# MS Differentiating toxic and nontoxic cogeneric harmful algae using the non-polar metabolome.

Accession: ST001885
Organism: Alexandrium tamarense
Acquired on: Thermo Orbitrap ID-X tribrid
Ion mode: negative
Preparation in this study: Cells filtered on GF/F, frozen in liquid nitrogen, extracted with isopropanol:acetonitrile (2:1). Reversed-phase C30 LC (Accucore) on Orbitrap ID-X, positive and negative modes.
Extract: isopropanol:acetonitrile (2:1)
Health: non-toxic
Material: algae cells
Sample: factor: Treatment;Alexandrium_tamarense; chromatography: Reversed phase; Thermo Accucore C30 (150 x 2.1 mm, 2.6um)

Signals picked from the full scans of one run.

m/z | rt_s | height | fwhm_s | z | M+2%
830.390 | 83 | 9.8e4 | 9 | - | -
548.254 | 84 | 2.3e5 | 8 | - | -
589.143 | 84 | 1.5e5 | 11 | - | -
273.187 | 84 | 1.5e5 | 7 | - | -
525.287 | 84 | 1.3e5 | 8 | 1 | -
413.182 | 84 | 1.2e5 | 6 | - | -
536.345 | 84 | 4.2e5 | 8 | 1 | -
463.271 | 84 | 2.0e5 | 14 | - | -
667.264 | 84 | 1.3e5 | 7 | - | -
889.448 | 84 | 1.2e5 | 13 | 1 | -
833.403 | 85 | 6.4e5 | 7 | 1 | 13
1081.718 | 85 | 1.9e5 | 6 | - | -
817.386 | 85 | 1.8e5 | 9 | 1 | -
475.167 | 85 | 1.8e5 | 10 | 1 | 68
1055.536 | 85 | 1.3e5 | 7 | 1 | -
803.495 | 85 | 1.1e5 | 6 | 1 | -
1127.724 | 85 | 5.8e5 | 5 | 1 | 33
572.271 | 85 | 5.7e5 | 7 | 1 | -
829.386 | 85 | 2.1e5 | 10 | - | -
1019.559 | 85 | 1.6e5 | 6 | 1 | -
317.116 | 85 | 1.3e5 | 7 | - | -
591.140 | 85 | 1.1e5 | 10 | - | -
253.093 | 85 | 1.1e5 | 7 | - | -
358.994 | 85 | 1.0e5 | 13 | - | -
657.206 | 85 | 1.0e5 | 6 | - | -
1016.617 | 86 | 2.7e5 | 5 | 1 | -
835.467 | 86 | 2.0e5 | 6 | 1 | -
857.418 | 86 | 1.7e5 | 8 | - | -
627.211 | 86 | 1.0e5 | 8 | - | -
439.190 | 86 | 1.9e5 | 8 | - | -
819.457 | 87 | 3.0e5 | 4 | 1 | -
672.114 | 87 | 2.5e5 | 3 | - | -
365.269 | 87 | 2.3e5 | 8 | - | -
895.416 | 87 | 1.3e5 | 13 | - | -
547.260 | 87 | 1.2e5 | 7 | - | -
553.168 | 87 | 1.0e5 | 8 | - | -
685.239 | 87 | 9.6e4 | 6 | - | -
323.168 | 88 | 2.9e5 | 11 | - | -
275.202 | 88 | 2.4e5 | 13 | 1 | -
670.117 | 88 | 2.0e5 | 4 | 1 | -
